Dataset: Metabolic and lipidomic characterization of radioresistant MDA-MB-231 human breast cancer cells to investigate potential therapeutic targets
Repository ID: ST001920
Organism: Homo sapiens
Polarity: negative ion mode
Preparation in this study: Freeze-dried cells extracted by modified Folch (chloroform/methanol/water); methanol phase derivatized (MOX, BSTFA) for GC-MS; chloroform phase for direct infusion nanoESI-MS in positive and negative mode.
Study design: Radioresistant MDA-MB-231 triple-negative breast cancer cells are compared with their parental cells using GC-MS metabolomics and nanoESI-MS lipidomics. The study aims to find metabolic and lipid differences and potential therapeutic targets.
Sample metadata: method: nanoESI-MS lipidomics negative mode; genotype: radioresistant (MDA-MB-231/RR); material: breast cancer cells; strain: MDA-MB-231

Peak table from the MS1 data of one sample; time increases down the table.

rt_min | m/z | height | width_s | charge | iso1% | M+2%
1.45 | 613.9 | 4.4e3 | 3 | - | - | -
1.45 | 805.3 | 4.1e3 | 3 | - | - | -
1.45 | 805.6 | 4.0e3 | 8 | - | - | -
1.45 | 791.6 | 3.6e3 | 4 | 1 | 61 | -
1.45 | 719.8 | 3.4e3 | 1 | 1 | 63 | -
1.45 | 634.0 | 3.4e3 | 7 | - | - | -
1.45 | 767.6 | 3.3e3 | 3 | - | - | -
1.45 | 773.6 | 3.2e3 | 4 | - | - | -
1.45 | 722.6 | 3.2e3 | 4 | - | - | -
1.45 | 601.0 | 2.8e3 | 6 | - | - | -
1.45 | 1041.6 | 2.7e3 | 14 | - | - | -
1.45 | 551.7 | 2.7e3 | 3 | - | - | -
1.45 | 533.1 | 2.7e3 | 7 | - | - | -
1.45 | 592.7 | 2.6e3 | 5 | - | - | -
1.45 | 507.1 | 2.6e3 | 9 | - | - | -
1.45 | 886.6 | 7.4e3 | 3 | - | - | -
1.45 | 789.4 | 6.9e3 | 14 | - | - | -
1.45 | 588.1 | 6.9e3 | 15 | - | - | -
1.45 | 612.5 | 6.3e3 | 3 | - | - | -
1.45 | 534.4 | 5.0e3 | 5 | - | - | -
1.45 | 759.3 | 4.9e3 | 10 | - | - | -
1.45 | 550.2 | 4.6e3 | 10 | - | - | -
1.45 | 606.2 | 3.8e3 | 1 | - | - | -
1.45 | 775.6 | 3.7e3 | 7 | - | - | -
1.45 | 552.1 | 3.5e3 | 8 | - | - | -
1.45 | 1060.6 | 3.5e3 | 4 | 1 | 58 | -
1.45 | 766.6 | 3.5e3 | 4 | - | - | -
1.45 | 831.7 | 3.3e3 | 10 | - | - | -
1.45 | 642.0 | 3.0e3 | 4 | - | - | -
1.45 | 751.5 | 3.0e3 | 5 | - | - | -
1.45 | 745.6 | 2.9e3 | 2 | - | - | -
1.45 | 844.5 | 2.8e3 | 11 | - | - | -
1.45 | 1060.0 | 2.7e3 | 3 | - | - | -
1.45 | 612.1 | 6.0e3 | 9 | - | - | -
1.45 | 576.1 | 4.5e3 | 10 | - | - | -
1.45 | 549.2 | 4.3e3 | 4 | - | - | -
1.45 | 617.1 | 4.3e3 | 4 | - | - | -
1.45 | 551.2 | 4.0e3 | 6 | - | - | -
1.45 | 581.0 | 3.9e3 | 7 | - | - | -
1.45 | 776.5 | 3.6e3 | 3 | - | - | -
1.45 | 593.3 | 3.5e3 | 13 | - | - | -
1.45 | 1067.7 | 3.4e3 | 7 | 1 | 95 | -
1.45 | 1039.8 | 3.3e3 | 6 | - | - | -
1.45 | 812.3 | 2.9e3 | 2 | - | - | -
1.45 | 642.4 | 2.7e3 | 9 | - | - | -
1.45 | 776.0 | 2.6e3 | 3 | - | - | -
1.45 | 606.7 | 7.0e3 | 7 | - | - | -
1.45 | 568.2 | 5.3e3 | 7 | - | - | -
1.45 | 577.8 | 4.8e3 | 4 | - | - | -
1.45 | 819.5 | 4.4e3 | 5 | 1 | 56 | -
1.45 | 818.7 | 4.3e3 | 2 | - | - | -
1.45 | 834.4 | 4.3e3 | 5 | - | - | -
1.45 | 805.7 | 4.2e3 | 6 | - | - | -
1.45 | 635.1 | 3.9e3 | 6 | 1 | 55 | -
1.45 | 833.5 | 3.8e3 | 15 | - | - | -
1.45 | 888.6 | 3.8e3 | 3 | - | - | -
1.45 | 746.7 | 3.7e3 | 1 | - | - | -
1.45 | 831.8 | 3.7e3 | 2 | - | - | -
1.45 | 1086.5 | 3.5e3 | 1 | 1 | 60 | -
1.45 | 510.2 | 3.3e3 | 17 | - | - | -
1.45 | 832.5 | 3.3e3 | 14 | - | - | -
1.45 | 632.0 | 3.3e3 | 12 | - | - | -
1.45 | 864.6 | 3.0e3 | 12 | 1 | 86 | -
1.45 | 835.1 | 2.9e3 | 5 | - | - | -
1.45 | 626.4 | 2.9e3 | 3 | - | - | -
1.45 | 577.1 | 2.8e3 | 4 | - | - | -
1.45 | 582.2 | 5.9e3 | 6 | - | - | -
1.45 | 558.1 | 4.5e3 | 7 | - | - | -
1.45 | 582.0 | 4.2e3 | 1 | - | - | -
1.45 | 1066.2 | 4.0e3 | 9 | 1 | 90 | -
1.45 | 616.9 | 3.9e3 | 2 | - | - | -
1.45 | 774.6 | 3.7e3 | 4 | - | - | -
1.45 | 1065.3 | 3.5e3 | 5 | - | - | -
1.45 | 832.1 | 3.1e3 | 7 | - | - | -
1.46 | 608.3 | 6.3e3 | 2 | - | - | -
1.46 | 588.2 | 5.6e3 | 3 | - | - | -
1.46 | 592.2 | 4.9e3 | 9 | - | - | -
1.46 | 631.0 | 4.9e3 | 6 | - | - | -
1.46 | 790.3 | 4.8e3 | 7 | - | - | -
1.46 | 580.3 | 4.8e3 | 5 | - | - | -
1.46 | 758.3 | 4.6e3 | 11 | - | - | -
1.46 | 632.5 | 4.4e3 | 10 | - | - | -
1.46 | 750.6 | 4.4e3 | 6 | 1 | 61 | -
1.46 | 716.6 | 3.3e3 | 2 | - | - | -
1.46 | 639.9 | 3.2e3 | 4 | - | - | -
1.46 | 864.7 | 3.0e3 | 4 | 1 | 86 | -
1.46 | 1063.2 | 2.7e3 | 4 | - | - | -
1.46 | 560.8 | 7.4e3 | 5 | - | - | -
1.46 | 568.2 | 7.0e3 | 6 | - | - | -
1.46 | 616.1 | 6.7e3 | 4 | 1 | 63 | -
1.46 | 784.2 | 4.7e3 | 7 | - | - | -
1.46 | 1065.7 | 4.1e3 | 4 | 1 | 99 | -
1.46 | 614.4 | 4.1e3 | 4 | - | - | -
1.46 | 578.6 | 4.0e3 | 1 | - | - | -
1.46 | 749.6 | 3.9e3 | 3 | - | - | -
1.46 | 693.7 | 3.7e3 | 5 | - | - | -
1.46 | 1064.9 | 3.7e3 | 3 | - | - | -
1.46 | 618.1 | 3.6e3 | 4 | - | - | -
1.46 | 1040.7 | 3.5e3 | 7 | 1 | 94 | -
1.46 | 766.5 | 3.2e3 | 4 | - | - | -
